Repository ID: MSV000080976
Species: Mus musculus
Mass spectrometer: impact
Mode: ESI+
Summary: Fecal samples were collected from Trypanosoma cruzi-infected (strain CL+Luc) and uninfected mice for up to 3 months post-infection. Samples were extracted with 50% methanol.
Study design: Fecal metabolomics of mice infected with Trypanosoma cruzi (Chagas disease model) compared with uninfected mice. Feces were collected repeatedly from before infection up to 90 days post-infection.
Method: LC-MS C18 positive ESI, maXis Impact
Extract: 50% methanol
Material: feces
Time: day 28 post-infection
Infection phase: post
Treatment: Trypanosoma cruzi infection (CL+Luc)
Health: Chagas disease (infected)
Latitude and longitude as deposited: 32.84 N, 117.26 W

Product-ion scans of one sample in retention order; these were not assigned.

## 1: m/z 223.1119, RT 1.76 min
84.0886[5.7],84.9652[6.7],103.0594[6.8],107.0685[17.1],108.0749[42.5],113.9700[4.6],120.0868[100.0],136.0826[5.6],146.0698[6.1],159.0981[4.3],166.0928[4.3],170.0764[5.0],174.9899[21.6],176.9866[8.7],184.9731[8.6],185.0867[45.3],186.0939[46.9],221.0603[5.7]

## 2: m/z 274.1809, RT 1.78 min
72.0882[2.5],84.0886[5.4],84.9681[2.4],86.1042[2.6],100.0803[5.2],110.0775[4.3],116.0787[2.4],118.0914[2.6],128.1093[2.2],129.1091[7.2],130.0925[3.2],198.9354[11.3],216.9461[16.7],230.9293[2.5],234.9558[100.0],235.9552[3.7],236.9550[2.5],252.9669[38.4]

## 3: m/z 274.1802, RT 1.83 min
72.0899[5.1],84.9665[3.1],98.0706[2.8],100.0822[2.9],118.0923[2.6],120.0864[2.5],121.0713[2.9],129.1082[11.7],130.0936[3.4],158.9347[2.5],198.9347[9.1],212.9294[2.8],216.9453[18.1],234.9557[100.0],235.9605[3.5],250.9465[2.5],252.9661[36.4],269.9223[4.0]

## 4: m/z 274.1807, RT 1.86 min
70.0734[2.0],72.0894[6.2],74.0682[2.2],84.0888[3.1],84.9664[3.2],118.0949[1.9],129.1099[9.3],132.1054[1.7],147.1182[2.4],176.9447[2.5],192.9157[2.3],198.9340[11.6],216.9469[10.8],230.9345[2.3],234.9559[100.0],235.9559[3.7],250.9453[2.0],252.9639[21.4]

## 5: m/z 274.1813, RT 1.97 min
72.0888[3.4],84.0886[2.6],110.0776[2.0],120.0856[2.1],129.1065[10.1],136.0822[3.4],143.0875[1.9],156.0834[2.3],156.9799[2.0],198.9358[6.3],211.9362[2.1],216.9441[12.8],234.9562[100.0],235.9565[4.6],252.9662[30.5],253.9699[2.6],257.9716[3.0],260.9186[2.2]

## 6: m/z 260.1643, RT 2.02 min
84.0518[7.3],84.0883[13.0],86.1034[43.5],120.0869[11.6],130.0930[9.5],132.1080[61.7],143.1241[31.6],189.1266[14.6],194.9162[7.6],212.9211[20.1],216.9436[17.0],230.9331[13.1],234.9545[100.0],235.9537[10.6],236.9496[12.1],248.9442[9.4],252.9619[37.7],254.9619[11.3]

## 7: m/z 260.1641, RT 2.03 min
70.0736[6.6],84.0505[9.4],84.0889[6.8],86.1030[32.6],120.0850[7.5],129.1081[10.6],132.1084[30.2],143.1246[21.1],189.1287[11.0],198.9348[13.2],212.9227[11.1],216.9472[18.1],230.9363[7.2],234.9562[100.0],235.9548[14.6],236.9548[9.1],248.9437[17.0],252.9646[28.8]

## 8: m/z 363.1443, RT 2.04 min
86.0430[10.9],86.1041[15.6],102.0646[6.2],110.0791[6.5],120.0872[7.0],136.0817[8.3],141.1077[7.3],150.0603[5.7],162.0627[6.4],260.1053[25.9],276.1030[5.4],278.1165[46.2],304.0964[100.0],305.1016[16.4],314.8851[5.7],320.9002[6.1],337.2089[9.0],338.9133[9.0]

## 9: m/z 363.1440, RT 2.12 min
74.0693[4.1],86.0420[14.3],86.1045[7.9],113.0767[3.9],120.0866[6.1],141.0739[3.2],144.0867[3.9],150.0591[5.0],176.0766[4.6],219.0810[3.4],232.1143[7.1],260.1060[19.3],278.1166[31.0],279.1218[4.6],304.0969[100.0],305.1004[11.5],337.2068[8.5],338.9133[4.7]

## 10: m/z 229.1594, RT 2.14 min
69.0781[5.8],70.0739[32.5],72.0904[4.8],86.1038[64.7],116.0770[100.0],117.0785[3.5],120.0891[3.5],136.9590[2.9],174.9902[5.6],176.9877[4.6],191.9471[3.9],200.9537[5.2]

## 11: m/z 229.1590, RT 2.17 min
69.0788[6.8],70.0732[31.3],72.0890[8.5],84.9683[4.5],86.1036[93.9],87.1075[3.1],110.0775[6.1],116.0768[100.0],117.0781[4.1],130.0718[3.4],174.9903[7.9],176.9875[4.0],182.9445[3.2],185.9758[4.1],200.9544[10.9],212.9276[3.4]

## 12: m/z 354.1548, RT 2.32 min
84.0879[6.6],86.1020[10.6],110.0781[6.7],118.0390[13.4],120.0859[13.8],121.0338[9.5],130.0394[9.5],136.0791[7.7],147.0644[100.0],148.0664[7.0],150.0615[7.2],164.0780[6.4],196.0680[6.6],224.0926[21.1],259.1132[6.7],274.0988[6.4],303.0905[10.1],336.1422[16.7]

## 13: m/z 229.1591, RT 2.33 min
69.0787[4.5],70.0731[29.5],71.0757[3.5],72.0888[47.3],84.0876[5.9],86.1035[83.8],110.0778[5.0],113.1152[2.0],113.9720[1.9],116.0768[100.0],117.0797[3.1],123.0479[2.6],132.1087[2.0],149.0668[3.6],174.9892[2.5],175.9930[1.6],191.9494[2.0],200.9536[3.6]

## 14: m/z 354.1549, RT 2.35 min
84.0528[7.1],108.0010[10.6],110.0765[14.7],118.0365[10.9],120.0868[14.0],121.0356[9.0],123.0536[4.6],130.0397[9.8],136.0826[6.9],142.0917[4.7],146.0648[5.0],147.0645[100.0],148.0661[7.3],149.0748[5.4],164.0719[4.9],224.0918[23.3],303.0927[9.8],336.1439[12.4]

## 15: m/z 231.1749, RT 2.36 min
69.0781[6.3],70.0733[45.7],71.0765[3.3],72.0888[95.0],73.0924[4.3],84.0885[9.1],86.1037[89.2],87.1073[4.7],110.0778[3.9],116.0770[100.0],117.0808[7.7],130.0915[4.2],132.1076[7.2],141.1078[3.7],147.1194[3.9],158.9338[2.2],198.9360[2.4],200.9530[2.7]

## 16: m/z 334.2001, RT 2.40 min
74.0674[16.9],84.0513[14.0],86.1039[23.2],102.0619[33.9],112.0825[15.0],130.0919[100.0],131.0963[7.6],132.1077[29.9],155.0876[15.2],157.1032[10.5],173.0976[31.2],175.1132[37.9],187.1495[10.3],197.1341[14.3],203.1074[8.4],233.1543[24.9],243.1370[9.6],272.1642[8.1]

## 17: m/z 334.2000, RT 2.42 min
74.0683[20.7],84.0522[11.3],86.1029[19.9],102.0613[28.6],112.0809[14.2],130.0923[100.0],132.1071[26.0],155.0874[8.3],157.1033[12.1],173.0976[20.5],175.1126[39.0],187.1496[6.1],197.1337[11.8],203.1074[7.2],215.1454[8.3],232.1144[6.7],233.1546[16.0],272.1623[8.3]

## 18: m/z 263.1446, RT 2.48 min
70.0734[9.7],84.0513[10.1],84.0880[16.4],86.1036[20.4],107.0566[13.4],110.0779[16.1],120.0871[17.4],129.1096[9.2],130.0937[10.2],137.0660[14.1],142.0702[25.1],145.0818[10.0],170.0656[100.0],171.0632[10.0],188.0756[34.1],197.0443[19.7],234.9546[23.4],261.1349[10.6]

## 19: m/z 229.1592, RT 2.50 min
69.0780[1.2],70.0734[29.2],71.0747[1.6],72.0890[11.8],84.0881[3.0],86.1040[47.5],87.1072[2.1],98.0651[1.4],110.0765[2.4],116.0767[100.0],117.0798[4.1],120.0863[1.2],123.0505[1.4],124.0497[1.1],129.1066[1.9],132.1065[1.4],141.1077[1.8],149.0645[3.1]

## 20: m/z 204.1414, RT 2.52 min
84.0882[37.7],86.1015[7.8],95.0559[7.6],103.0606[48.6],118.0704[23.4],120.0866[100.0],129.1101[7.1],130.0924[20.8],132.0871[8.4],142.0717[12.0],144.0863[11.3],146.0654[37.5],147.1187[8.0],156.9821[8.0],170.0658[9.6],174.9917[25.7],178.0554[8.6],184.9746[11.3]

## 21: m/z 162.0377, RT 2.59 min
79.0638[4.3],89.0454[25.7],91.0624[3.9],105.0575[4.8],106.0719[7.7],107.0563[15.1],115.0459[3.9],116.0552[100.0],117.0619[8.9],119.0262[5.4],128.0308[6.1],133.0581[10.2],134.0661[27.5],135.0695[4.2],143.0415[4.6],144.0499[64.6],145.0555[11.8],146.0655[15.0]

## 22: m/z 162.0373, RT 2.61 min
79.0631[4.2],89.0458[38.2],90.0493[2.4],91.0615[3.3],105.0508[5.6],106.0723[5.9],107.0555[13.9],116.0556[100.0],117.0613[16.6],128.0292[4.4],133.0578[6.1],134.0660[40.4],135.0698[2.6],143.0444[3.2],144.0504[70.5],145.0566[9.4],146.0660[4.8],148.0457[3.8]

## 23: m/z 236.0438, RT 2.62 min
116.0553[8.9],134.0663[11.6],144.0512[16.6],146.0645[6.0],148.0455[5.4],161.0516[3.2],162.0605[100.0],163.0633[8.6],174.0263[3.3],184.0112[3.6],192.0392[9.2],202.0229[9.8],208.0128[3.1],208.0306[4.7],210.0473[12.7],218.0166[5.7],220.0337[12.8],228.0592[10.9]

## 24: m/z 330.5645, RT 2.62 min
134.0656[3.6],144.0503[4.8],162.0605[100.0],163.0637[9.8],190.0550[3.7],202.0219[6.4],208.0649[7.2],210.0490[7.5],220.0330[8.6],228.0592[6.3],238.0431[14.1],246.0113[5.7],254.0378[6.9],256.0533[14.3],264.0222[16.3],282.0327[40.4],283.0363[4.1],300.0420[6.6]

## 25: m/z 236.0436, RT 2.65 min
116.0559[7.1],120.0872[3.0],134.0656[12.0],135.0698[2.6],144.0507[17.1],145.0536[2.6],148.0434[4.6],162.0604[100.0],163.0637[8.1],190.0546[2.6],192.0381[10.1],202.0218[5.6],208.0129[2.9],208.0286[3.2],210.0482[12.6],218.0153[4.0],220.0320[10.2],228.0584[9.2]

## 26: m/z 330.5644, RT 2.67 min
134.0658[3.7],144.0500[4.5],162.0606[100.0],163.0639[9.0],190.0550[4.3],192.0377[4.2],202.0226[6.1],208.0652[5.3],210.0486[7.3],220.0329[9.0],228.0586[6.4],238.0429[14.0],246.0117[5.3],254.0377[6.8],256.0537[14.7],264.0222[15.6],282.0324[36.8],300.0429[6.4]

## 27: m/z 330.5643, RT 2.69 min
134.0658[3.9],144.0502[4.8],162.0605[100.0],163.0636[8.9],190.0555[4.4],192.0381[4.3],202.0226[6.1],208.0653[4.2],210.0485[8.0],220.0329[8.9],228.0588[6.5],238.0432[13.8],246.0116[5.2],254.0373[7.3],256.0533[14.2],264.0220[15.1],282.0326[37.7],300.0427[5.8]

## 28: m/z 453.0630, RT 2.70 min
162.0609[14.3],202.0220[4.9],210.0487[3.0],220.0326[8.5],228.0593[3.5],230.0459[3.5],238.0422[10.7],244.1346[3.1],246.0147[14.7],254.0374[3.5],256.0532[15.3],264.0222[36.4],265.0265[4.4],273.0287[4.2],282.0326[100.0],283.0347[12.5],300.0436[18.2],453.0640[9.2]

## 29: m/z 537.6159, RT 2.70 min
162.0606[100.0],163.0639[10.9],190.0549[31.8],191.0583[4.0],208.0654[57.3],209.0689[7.0],236.0444[4.3],246.0109[5.5],264.0225[18.2],265.0253[2.4],282.0325[52.0],283.0358[5.8],300.0430[8.8],453.0632[68.0],454.0667[16.7],455.0675[3.0],471.0734[23.5],472.0771[6.0]

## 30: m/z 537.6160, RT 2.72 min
162.0605[100.0],163.0639[9.5],190.0549[30.7],191.0575[3.2],208.0655[48.1],209.0688[6.0],236.0422[3.7],246.0115[6.0],256.0512[2.3],264.0222[19.0],282.0323[48.3],283.0353[5.8],300.0425[8.6],453.0632[64.2],454.0671[15.9],455.0681[2.7],471.0726[22.0],472.0772[5.0]

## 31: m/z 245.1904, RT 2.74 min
86.1036[37.9],116.0551[6.9],134.0659[11.3],144.0504[12.8],148.0453[3.4],162.0603[100.0],163.0642[7.3],174.0285[3.8],192.0378[9.3],202.0228[8.7],208.0330[5.8],210.0482[20.5],218.0171[4.5],220.0325[15.9],226.0428[3.0],228.0589[13.6],236.0289[5.5],238.0425[22.6]

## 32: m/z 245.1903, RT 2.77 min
69.0777[4.8],86.1037[76.4],116.0546[5.4],130.0923[5.6],134.0662[14.1],136.0812[4.9],144.0500[16.2],162.0603[100.0],163.0647[5.4],192.0374[12.0],202.0225[8.9],208.0332[4.8],210.0477[19.0],218.0169[4.6],220.0328[15.9],228.0584[14.1],236.0265[9.2],238.0434[25.3]

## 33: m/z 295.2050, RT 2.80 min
84.0886[8.7],86.1028[8.9],102.0975[8.3],107.0555[66.3],120.0871[34.2],130.0943[7.2],136.0811[30.0],149.0642[10.8],161.1138[7.4],162.0603[19.6],206.1225[100.0],207.1255[10.3],208.0607[9.6],224.0538[9.5],252.0493[19.3],268.0400[6.4],278.1787[53.9],279.1818[8.4]

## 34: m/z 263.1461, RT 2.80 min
72.0888[14.6],84.0885[8.5],91.0622[8.3],103.0621[8.5],104.0600[10.2],110.0783[10.5],116.0766[12.7],120.0870[100.0],136.0811[6.9],145.0337[13.1],166.0914[9.0],170.0654[13.5],175.0915[8.6],177.0606[11.2],210.0494[8.5],220.0340[7.5],238.0438[8.2],254.0391[6.3]

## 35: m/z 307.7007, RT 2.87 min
72.0892[19.7],84.0880[22.4],86.1035[49.4],110.0774[100.0],116.0762[18.2],127.0917[18.0],129.1084[18.2],130.0933[27.7],147.1190[22.4],175.1248[34.0],176.0868[28.5],187.1489[22.3],221.1073[34.1],244.1698[26.5],249.1019[18.9],264.2121[24.4],267.1130[30.6],301.1893[26.3]

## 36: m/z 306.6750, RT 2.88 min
70.0735[28.4],84.0879[19.4],86.1035[55.4],110.0776[100.0],112.0931[12.1],120.0872[23.5],129.1080[23.2],147.1193[12.4],156.0816[13.7],162.0629[12.7],175.1248[17.9],176.0872[35.9],221.1079[29.8],221.1702[14.2],239.1162[19.4],249.1014[16.8],264.2094[12.1],267.1125[27.0]

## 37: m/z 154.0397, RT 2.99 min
56.9741[8.3],89.0481[4.3],105.0523[7.7],116.0550[4.2],117.0641[16.4],118.0714[5.7],128.0556[100.0],129.0531[19.8],130.0708[10.6],134.0700[4.6],144.0514[4.5],145.0567[12.1],146.0658[83.0],147.0667[8.1]

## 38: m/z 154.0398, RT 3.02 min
56.9741[3.4],91.0604[7.5],100.0229[4.0],105.0525[5.7],116.0540[7.0],117.0636[6.5],118.0688[4.4],119.0560[3.7],128.0551[100.0],129.0585[19.2],130.0702[15.7],132.0502[10.2],144.0508[4.0],145.0566[12.4],146.0651[88.1],147.0708[8.7],148.0438[4.5]

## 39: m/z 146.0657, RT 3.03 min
75.0320[1.5],91.0613[11.6],95.0557[3.8],101.0447[2.6],103.0602[1.7],104.0571[1.3],105.0507[6.1],117.0633[9.2],118.0709[6.5],119.0565[4.1],127.0483[1.3],128.0553[100.0],129.0527[28.5],130.0492[2.8],130.0689[3.3],132.0506[3.7],133.0532[1.5],146.0655[43.8]

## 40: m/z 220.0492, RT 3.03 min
107.0515[5.2],110.0765[4.5],118.0696[4.6],120.0872[8.8],128.0549[27.8],129.0569[3.1],130.0721[6.8],132.0515[6.1],146.0658[100.0],147.0668[7.6],162.0594[9.5],174.0284[3.2],184.0141[7.5],186.0284[3.6],192.0368[4.9],202.0213[19.8],204.0369[3.0],210.0498[6.7]

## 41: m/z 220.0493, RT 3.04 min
107.0551[9.4],116.0576[3.3],118.0719[8.2],120.0851[4.2],128.0556[30.1],129.0573[4.9],130.0719[6.3],132.0506[9.2],144.0514[4.1],146.0658[100.0],147.0678[10.9],162.0606[14.8],174.0276[2.6],184.0120[11.9],186.0291[3.8],192.0382[5.7],202.0226[25.8],204.0373[3.9]

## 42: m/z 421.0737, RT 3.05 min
86.1039[8.9],120.0868[8.8],136.0813[10.6],143.1235[6.9],146.0649[9.6],204.0380[6.3],214.0523[10.0],220.0320[5.8],222.0488[10.3],230.0179[14.7],230.0457[12.6],238.0435[14.3],240.0583[16.8],248.0279[35.1],266.0374[100.0],267.0411[10.9],284.0476[15.0],421.0721[7.6]

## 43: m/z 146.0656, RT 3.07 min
77.0463[3.4],91.0610[18.3],95.0563[3.7],101.0455[5.5],102.0404[2.2],102.0522[3.2],103.0604[2.8],105.0506[8.6],117.0631[10.5],118.0703[7.1],119.0562[4.0],128.0552[100.0],129.0535[31.8],130.0488[3.7],130.0682[3.7],132.0508[4.8],133.0571[1.8],146.0658[38.2]

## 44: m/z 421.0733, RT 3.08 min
86.1031[12.2],120.0863[11.1],129.1089[7.6],136.0820[23.7],146.0661[11.4],204.0363[6.9],214.0510[7.0],222.0487[16.6],230.0174[11.2],230.0457[12.5],238.0426[15.7],240.0581[15.9],247.1102[7.3],248.0271[46.2],266.0372[100.0],267.0401[12.5],284.0489[15.1],421.0709[9.3]

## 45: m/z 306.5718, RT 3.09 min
128.0554[8.4],146.0658[100.0],147.0691[8.4],174.0604[5.5],186.0279[7.3],188.0764[7.2],192.0698[5.6],202.0227[13.7],204.0394[6.1],220.0335[15.6],222.0478[11.4],230.0187[7.7],238.0427[27.7],240.0594[13.0],248.0272[16.8],266.0378[40.5],267.0414[5.1],284.0466[5.7]

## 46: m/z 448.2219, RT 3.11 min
70.0736[33.3],86.1036[38.5],120.0870[33.1],136.0819[20.2],141.0719[30.5],146.0660[20.5],162.0603[46.6],166.0916[13.8],169.0647[13.1],173.1346[20.0],186.0932[12.6],189.0917[14.4],201.1289[22.2],217.0862[17.5],229.1237[21.3],263.1433[100.0],264.1456[14.9],343.1303[12.8]

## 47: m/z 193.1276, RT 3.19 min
79.0621[2.8],91.0614[20.8],95.0560[2.1],103.0613[1.6],104.0576[2.0],105.0516[1.6],105.0762[20.6],118.0722[7.3],119.0916[3.5],128.0555[55.4],129.0561[8.0],131.0914[3.8],132.0499[13.8],133.0498[1.8],133.1075[30.5],134.1099[3.5],146.0659[100.0],147.0698[16.2]

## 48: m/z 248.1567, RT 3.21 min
84.0879[15.1],91.0616[10.1],103.0611[7.5],104.0685[7.1],107.0558[13.6],112.1183[23.7],113.0772[11.3],119.0551[7.6],120.0626[10.9],131.0551[11.1],155.1237[55.2],179.0898[6.4],182.0778[8.2],197.1013[5.2],210.0713[15.7],211.0795[6.6],225.0954[100.0],226.0984[12.7]

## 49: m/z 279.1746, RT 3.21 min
69.0788[5.4],86.1037[100.0],87.1070[7.0],103.0613[8.8],120.0865[95.3],121.0917[6.2],129.1076[2.4],131.0571[2.3],146.0673[2.6],159.0957[1.7],164.0764[1.8],166.0928[14.9],193.0488[7.7],209.0467[2.5],220.0332[2.2],235.9553[3.2],237.0417[1.9],238.0458[2.1]

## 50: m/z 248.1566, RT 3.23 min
84.0880[16.4],91.0616[11.0],103.0607[8.1],107.0558[13.5],112.1186[26.8],113.0774[12.3],119.0557[6.9],120.0632[11.9],131.0557[11.6],155.1238[63.2],179.0903[7.1],182.0772[11.1],197.1030[5.9],210.0729[17.1],223.0329[8.3],225.0956[100.0],226.0993[16.3],241.0439[5.7]

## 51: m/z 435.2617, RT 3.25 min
70.0737[25.7],72.0881[24.1],84.0872[21.6],86.1035[100.0],120.0867[30.1],129.1081[45.8],130.0928[21.3],147.1181[25.1],185.1706[84.0],199.1136[86.5],204.1387[67.8],215.1434[23.5],227.1079[88.8],267.0954[22.4],285.1043[64.6],301.1537[30.3],318.1796[41.0],431.2623[20.7]

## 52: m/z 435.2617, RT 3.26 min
70.0730[39.6],86.1041[94.8],110.0773[25.7],120.0870[59.2],129.1077[46.7],130.0921[25.5],136.0825[31.4],147.1187[27.9],185.1696[69.3],199.1127[70.0],204.1388[66.3],215.1444[29.7],227.1065[81.2],267.0925[38.8],285.1042[100.0],303.1160[40.4],329.1869[26.1],433.2789[27.7]

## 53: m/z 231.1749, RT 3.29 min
70.0731[6.0],72.0887[100.0],84.0908[8.4],86.1037[29.1],91.0613[5.8],105.0759[9.8],107.0519[5.2],110.0793[5.7],120.0878[8.9],121.0706[6.2],123.0506[8.6],130.0690[6.8],132.1071[15.7],133.1068[9.1],142.0730[5.3],143.0235[5.6],202.0236[8.8],220.0326[13.3]

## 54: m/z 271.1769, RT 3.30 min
84.0885[20.5],107.0558[100.0],110.0763[6.7],112.1177[32.8],113.0771[7.5],121.0724[11.1],129.1452[6.3],135.0499[14.8],150.0736[49.4],151.0771[6.2],155.1240[39.5],163.0789[17.6],165.0972[20.3],191.0748[34.5],197.1354[5.7],206.1218[8.1],220.0341[6.5],238.0441[5.9]

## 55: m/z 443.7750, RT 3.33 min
86.1039[100.0],110.0770[29.2],120.0870[55.3],129.1091[33.0],136.0817[81.4],143.1235[18.9],157.1395[34.4],173.0993[20.7],185.1333[25.2],186.1296[53.3],187.1130[22.4],201.1294[20.3],214.1241[40.6],215.1425[39.4],229.1612[30.6],231.0595[20.8],357.1819[19.1],419.0695[23.4]

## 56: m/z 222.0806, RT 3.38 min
72.0886[1.2],77.0464[1.2],92.0553[1.5],105.0508[1.6],106.0720[1.1],107.0556[49.1],108.0593[3.8],116.0557[7.0],121.0703[2.2],123.0497[1.3],134.0660[12.3],144.0496[14.7],148.0447[5.6],149.0666[1.4],162.0604[100.0],163.0629[5.9],206.1223[11.2],207.1233[1.8]

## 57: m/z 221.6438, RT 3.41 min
92.0558[2.2],100.0826[2.4],105.0525[3.4],107.0557[100.0],108.0583[6.2],116.0545[6.8],121.0702[3.9],123.0507[3.3],134.0669[9.1],144.0515[14.0],148.0443[5.0],149.0645[2.1],162.0607[83.3],163.0641[7.7],165.0270[6.4],179.0068[2.1],185.9771[3.5],206.1219[18.8]

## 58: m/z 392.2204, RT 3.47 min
84.0875[9.5],86.1043[30.5],98.1032[56.7],110.0780[11.9],120.0869[41.3],129.1083[12.6],130.0712[8.1],136.0816[24.6],143.1232[8.2],155.1236[20.7],159.0975[11.2],166.0914[11.0],171.1550[22.4],183.1171[8.2],199.1488[64.6],200.1475[12.0],319.1758[100.0],320.1784[14.8]

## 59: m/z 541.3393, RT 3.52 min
86.1035[8.5],100.0824[36.3],120.0880[9.1],136.0815[10.1],171.1549[32.8],187.1483[5.8],205.1366[6.8],206.1218[35.4],207.1259[6.3],215.1442[5.8],220.1360[5.4],229.1600[6.0],277.1938[17.2],313.1805[5.9],393.2901[8.4],425.2478[6.9],539.2674[9.1],541.3392[100.0]

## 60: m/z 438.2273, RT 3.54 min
86.1036[15.2],107.0557[11.4],120.0870[11.1],132.0711[14.4],147.0498[56.3],201.0600[54.6],204.1077[29.4],205.1384[16.4],206.1224[100.0],215.1444[8.1],256.0652[25.0],277.1943[31.7],291.0698[9.2],294.2207[26.0],298.1121[12.9],323.0948[35.2],357.1849[10.3],422.1636[19.7]

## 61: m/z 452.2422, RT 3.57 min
86.1035[9.3],100.0824[37.0],101.0860[2.5],120.0874[6.8],126.0980[3.4],128.0770[2.6],146.0871[100.0],147.0903[8.8],156.0717[10.0],166.0923[3.9],169.1398[2.8],213.1640[7.5],239.1797[9.8],241.1588[4.8],259.1689[23.9],260.1735[2.5],269.1558[3.1],279.1738[2.8]

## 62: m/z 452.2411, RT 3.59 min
86.1036[10.4],100.0823[33.6],101.0856[2.3],120.0864[5.9],146.0871[100.0],147.0902[7.2],156.0715[8.6],166.0907[3.0],169.1401[1.9],173.0981[1.7],213.1645[6.0],239.1808[3.6],241.1594[5.6],259.1698[21.4],260.1727[3.5],269.1519[1.8],279.1756[2.3],287.1662[2.2]

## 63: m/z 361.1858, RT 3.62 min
70.0731[2.3],84.0508[2.4],84.0875[2.6],86.1043[5.6],110.0783[7.0],120.0875[8.7],123.0486[1.7],130.0907[2.2],137.0651[3.4],149.0639[1.9],156.0826[3.1],173.1344[1.8],197.1350[1.9],231.1251[3.4],289.1653[100.0],290.1700[14.4],303.1838[2.6],361.1863[76.1]

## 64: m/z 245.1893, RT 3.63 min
79.0617[5.4],86.1034[100.0],91.0582[5.6],93.0755[8.4],95.0949[9.3],105.0753[6.1],107.0925[33.1],109.1067[10.4],119.0619[5.8],119.0916[7.3],121.1073[15.5],131.0912[7.3],133.1081[7.0],135.1249[6.5],145.1071[10.0],153.0961[5.9],163.1535[20.7],228.0630[5.7]

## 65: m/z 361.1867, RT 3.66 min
84.0883[4.5],86.1045[49.8],87.1076[4.4],105.0750[5.5],110.0760[14.4],120.0866[19.0],136.0816[6.8],147.1204[6.6],157.1077[4.8],159.0979[5.9],189.0626[4.4],199.1858[10.4],206.1241[4.3],289.1263[5.2],289.1663[100.0],290.1698[8.2],301.1254[4.5],361.1875[58.0]

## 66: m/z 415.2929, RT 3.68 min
72.0895[15.8],86.1043[62.1],110.0767[12.7],120.0875[55.8],129.1078[14.0],136.0831[12.8],141.1087[11.0],143.1243[37.2],157.1385[19.0],159.0972[22.1],171.1196[19.1],176.1123[11.8],185.1337[13.0],185.1703[10.5],221.1337[37.5],228.0524[19.5],245.1919[12.0],413.2533[100.0]

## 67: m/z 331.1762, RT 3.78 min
91.0612[1.7],110.0785[2.7],120.0878[3.0],137.1030[1.9],144.0888[1.6],173.1386[1.4],201.1124[2.0],241.2005[1.7],251.1830[1.6],259.1053[1.5],259.1561[100.0],260.1588[9.6],269.1933[4.7],273.1704[2.5],287.2030[2.3],311.1208[1.4],329.1283[1.6],331.1761[95.8]

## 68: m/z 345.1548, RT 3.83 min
70.0738[9.2],84.0880[10.5],86.1033[14.1],91.0615[9.6],93.0762[8.1],110.0778[8.3],120.0862[10.7],146.1212[11.2],171.1547[10.9],173.1347[7.8],195.0714[6.8],230.0484[8.3],243.0905[7.3],273.1345[89.8],274.1422[12.6],281.0925[6.9],309.0935[8.9],345.1549[100.0]

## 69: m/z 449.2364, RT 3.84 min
86.1029[14.0],110.0768[7.0],120.0871[18.6],130.0712[13.4],132.0847[7.1],136.0814[6.1],143.1236[9.3],146.0861[11.3],159.0972[30.0],170.0663[10.4],173.1349[7.6],180.1064[14.0],187.0919[5.8],216.1095[5.4],272.1805[9.2],377.2184[88.6],378.2218[16.0],449.2383[100.0]

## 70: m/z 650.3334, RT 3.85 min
86.1038[19.8],100.0826[24.1],116.0768[13.2],120.0866[25.4],136.0817[27.4],156.0836[17.0],159.0982[16.0],185.1708[15.7],213.1635[24.9],229.1236[17.5],229.1557[12.0],247.1337[100.0],263.1444[39.3],342.2034[12.8],360.2169[55.5],361.2168[15.5],388.2103[32.1],481.2437[16.6]

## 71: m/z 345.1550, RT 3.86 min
84.0875[7.3],86.1043[22.1],93.0796[8.0],107.0566[8.4],107.0933[7.7],120.0863[12.6],133.1065[12.6],147.1218[12.9],211.1535[8.3],215.1278[9.3],273.1339[100.0],274.1367[9.7],275.1400[7.9],283.0967[7.4],287.1524[11.3],299.1016[9.8],327.0998[13.3],345.1551[83.3]

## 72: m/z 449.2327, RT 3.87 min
86.1044[38.5],120.0860[43.6],130.0716[12.5],136.0817[9.8],143.1239[11.7],146.0863[19.6],157.1390[10.9],159.0977[57.1],170.0651[15.4],171.1175[11.4],180.1082[39.2],185.1340[11.2],187.0915[10.5],263.1414[12.6],272.1802[19.7],377.2184[100.0],378.2207[17.8],449.2361[83.2]

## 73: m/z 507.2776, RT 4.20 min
86.1041[5.7],110.0778[5.0],116.0771[4.5],120.0862[7.5],126.0274[4.5],156.0829[4.1],180.1084[5.4],203.1486[4.5],204.0910[7.8],221.1565[7.4],382.2613[12.8],383.2632[4.8],387.2046[3.9],435.2586[57.6],436.2634[10.7],505.2340[4.4],505.2995[7.1],507.2804[100.0]

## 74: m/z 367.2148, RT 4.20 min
93.0756[6.4],103.0572[6.3],107.0939[9.4],110.0681[6.9],119.0925[8.4],121.1077[8.8],124.0809[7.2],133.1065[7.4],143.0914[6.3],145.1100[7.7],148.0841[9.0],156.0844[7.4],159.0969[9.2],185.1400[6.3],247.1343[6.3],343.1680[7.0],365.1982[12.5],367.2122[100.0]
